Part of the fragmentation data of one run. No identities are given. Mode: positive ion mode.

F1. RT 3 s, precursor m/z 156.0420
small [up to 15%] | 130.063 115.965 114.965 108.959 132.976 113.906 73.938 130.926
large [over 15%] | 156.042 113.964 131.974 72.938 74.097 90.948

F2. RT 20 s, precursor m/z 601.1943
small [up to 15%] | 439.135 114.066 509.147 187.045 277.081 157.035 85.029 175.044 335.152 52.960
large [over 15%] | 601.192 295.087

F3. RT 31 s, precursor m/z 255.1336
small [up to 15%] | 81.034 69.034 111.044 70.066 83.050 140.082 195.113 84.081 110.072
large [over 15%] | 255.132 123.092 209.128 196.097 139.050

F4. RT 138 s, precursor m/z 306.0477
small [up to 15%] | 86.097 118.086 258.043 84.081 70.066 260.140 180.102 74.060 288.137 136.049 110.072
large [over 15%] | 306.047 72.081 291.024

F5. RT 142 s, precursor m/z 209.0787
small [up to 15%] | 149.060 163.112 149.097 145.101 95.049 107.050 107.086 119.085 186.967 191.105 163.076 84.081
large [over 15%] | 209.078

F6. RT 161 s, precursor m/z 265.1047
small [up to 15%] | 248.139 112.051 150.067 207.117 120.081 81.070 84.082 70.066 247.147 223.972 86.097 201.089 129.071
large [over 15%] | 265.104

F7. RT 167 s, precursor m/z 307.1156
small [up to 15%] | 86.097 201.094 289.180 84.081 288.127 81.071 164.071 70.066 93.070 182.119 79.055 84.045 95.086
large [over 15%] | 307.115

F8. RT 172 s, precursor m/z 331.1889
small [up to 15%] | 267.174 313.180 285.185 147.081 86.097 269.190 161.096 313.217 119.086 84.081 157.101 295.172 159.117
large [over 15%] | 331.192

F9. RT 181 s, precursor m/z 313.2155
large [over 15%] | 313.213 295.206 85.040 267.175 277.195 157.101 107.086 185.133 81.070 105.070 95.086 183.116 93.070 221.132

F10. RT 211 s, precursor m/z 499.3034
small [up to 15%] | 120.081 86.097 70.066 140.068 84.082 109.065 72.082 147.119 182.084 130.086 145.008 156.077 54.033
large [over 15%] | 499.307

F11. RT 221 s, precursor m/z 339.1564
small [up to 15%] | 81.070 95.086 126.092 107.086 121.101 67.055 157.102 133.101 83.086 93.070 321.220 145.101 321.168
large [over 15%] | 339.158

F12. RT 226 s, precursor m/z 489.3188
small [up to 15%] | 345.144 202.084 84.081 86.097 107.086 109.102 70.066 95.086 147.116 123.080 173.134 119.086 171.876
large [over 15%] | 489.317

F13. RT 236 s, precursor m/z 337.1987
small [up to 15%] | 126.092 157.101 83.086 319.188 109.101 95.086
large [over 15%] | 337.199 81.070 107.086 119.086 319.240 121.101 133.101 159.117

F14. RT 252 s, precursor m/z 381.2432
large [over 15%] | 381.237 265.155 107.086 363.230 204.174 267.206 109.102 145.101 135.080 299.201 95.086 81.070 171.117 253.195

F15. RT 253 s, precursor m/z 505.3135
small [up to 15%] | 121.101 133.101 93.070 107.086 145.101 123.081 121.065 105.070 157.100
large [over 15%] | 505.316 487.304 81.071 109.101 95.086

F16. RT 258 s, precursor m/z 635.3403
small [up to 15%] | 327.167 332.166 140.068 203.089 635.336 269.162 629.233 180.102 169.091
large [over 15%] | 331.162 202.084 206.079 148.073 204.063

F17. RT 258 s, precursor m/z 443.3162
large [over 15%] | 95.086 109.102 443.315 353.246 329.248 81.071 93.070 159.117 389.270 425.305 371.259 69.071 147.117 119.086

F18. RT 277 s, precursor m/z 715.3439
small [up to 15%] | 370.170 352.160
large [over 15%] | 369.167 351.157

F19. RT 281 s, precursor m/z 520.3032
small [up to 15%] | 109.102 95.086 173.133 107.085 145.101 147.117 81.070 121.102 85.066 500.436 201.163 251.223 446.842
large [over 15%] | 520.306

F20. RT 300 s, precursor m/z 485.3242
small [up to 15%] | 109.102 121.101 93.070 81.071 107.086 119.086 145.101 86.098 149.133 467.276 165.091 105.071
large [over 15%] | 485.321 95.086

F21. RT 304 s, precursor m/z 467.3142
small [up to 15%] | 121.101 107.086 147.117 145.101 105.070 159.117 161.132 143.086 81.070 69.071 351.308
large [over 15%] | 467.319 347.128 95.086

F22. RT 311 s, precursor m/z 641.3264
small [up to 15%] | 315.168 349.148 140.068 97.102 630.511 103.000 71.928
large [over 15%] | 224.066 337.149 212.066

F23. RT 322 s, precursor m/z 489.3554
small [up to 15%] | 132.102 86.097 95.086 109.101 133.101 107.086 121.101 93.070 149.096 123.117 199.111 159.116 187.147
large [over 15%] | 489.359

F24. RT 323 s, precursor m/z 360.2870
large [over 15%] | 360.289 136.120 95.086 109.102 81.070 135.117 121.101 150.135 263.191 341.276 148.120 110.105 249.175 107.086

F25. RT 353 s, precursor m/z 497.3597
large [over 15%] | 191.104 329.244 95.086 130.050 142.082 400.731

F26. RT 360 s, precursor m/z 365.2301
small [up to 15%] | 109.102 93.070 262.828 211.147 105.070 91.055 69.070 95.086 175.148 95.038 79.055 126.003 144.101
large [over 15%] | 365.230

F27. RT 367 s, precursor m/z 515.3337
small [up to 15%] | 497.362 403.928 267.173 387.876 149.133 201.913 164.140 138.832 303.340 150.127
large [over 15%] | 515.327

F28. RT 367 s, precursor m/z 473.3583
small [up to 15%] | 95.086 109.101 81.070 251.180 107.086 297.791 161.132 446.788 179.069 147.117 319.898 95.092 151.111
large [over 15%] | 473.360

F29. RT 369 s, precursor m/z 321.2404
small [up to 15%] | 81.071 67.055 303.196 105.070 131.086 257.191 255.310 147.117 78.891
large [over 15%] | 321.237

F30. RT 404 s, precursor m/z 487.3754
small [up to 15%] | 354.734 95.086 260.018
large [over 15%] | 80.948

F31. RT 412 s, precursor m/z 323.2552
small [up to 15%] | 95.086 81.070 119.085 149.133 93.071 267.213 121.101 173.134 264.270 147.116 135.117 106.073 241.197
large [over 15%] | 323.254

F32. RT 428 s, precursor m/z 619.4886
small [up to 15%] | 619.481 125.876 286.327 87.065 58.926 60.074
large [over 15%] | 321.240 357.248 339.238

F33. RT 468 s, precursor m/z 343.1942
small [up to 15%] | 310.253 215.974 223.269 68.054
large [over 15%] | 343.194

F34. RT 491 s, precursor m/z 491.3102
small [up to 15%] | 342.246 206.055 312.867 280.711 86.039 69.023
large [over 15%] | 491.310 341.243

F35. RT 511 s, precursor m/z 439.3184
small [up to 15%] | 203.178 191.179 81.071 123.117 427.143 107.086 309.909 118.860 154.831 135.117 164.216 95.086 121.102
large [over 15%] | 439.316

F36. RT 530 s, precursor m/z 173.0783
small [up to 15%] | 149.940 131.085 90.904 100.113 167.993 80.036 114.092
large [over 15%] | 173.078

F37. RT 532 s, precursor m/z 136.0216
small [up to 15%] | 109.076 95.061 107.085 119.085 128.011 92.036 108.056
large [over 15%] | 136.022

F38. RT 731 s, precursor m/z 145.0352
small [up to 15%] | 97.008 102.971 145.035 62.930 120.981 103.956 104.009 140.030 78.998 123.023 134.012
large [over 15%] | 122.019 84.960 121.966

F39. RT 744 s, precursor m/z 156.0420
small [up to 15%] | 74.097 130.063 108.959 115.964 114.966 132.976 132.958 73.938 133.975
large [over 15%] | 113.964 156.042 72.938 131.974 90.948

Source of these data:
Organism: Rattus norvegicus
Mass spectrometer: Q Exactive
Preparation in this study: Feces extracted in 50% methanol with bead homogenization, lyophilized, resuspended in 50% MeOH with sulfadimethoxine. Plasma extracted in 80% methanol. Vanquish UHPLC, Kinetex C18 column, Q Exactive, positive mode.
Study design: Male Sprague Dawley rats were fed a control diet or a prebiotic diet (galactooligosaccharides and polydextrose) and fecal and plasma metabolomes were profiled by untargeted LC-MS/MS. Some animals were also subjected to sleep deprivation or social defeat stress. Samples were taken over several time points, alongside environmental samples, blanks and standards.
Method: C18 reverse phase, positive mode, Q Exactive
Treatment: prebiotic diet (GOS and polydextrose)
Time: time point 2
Material: feces
Latitude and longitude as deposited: 42.06 N, 87.67 W
Strain: Sprague Dawley
Extract: methanol-water methanol-water (1:1)
Data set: ONR Primary - Stool and Plasma
Tags: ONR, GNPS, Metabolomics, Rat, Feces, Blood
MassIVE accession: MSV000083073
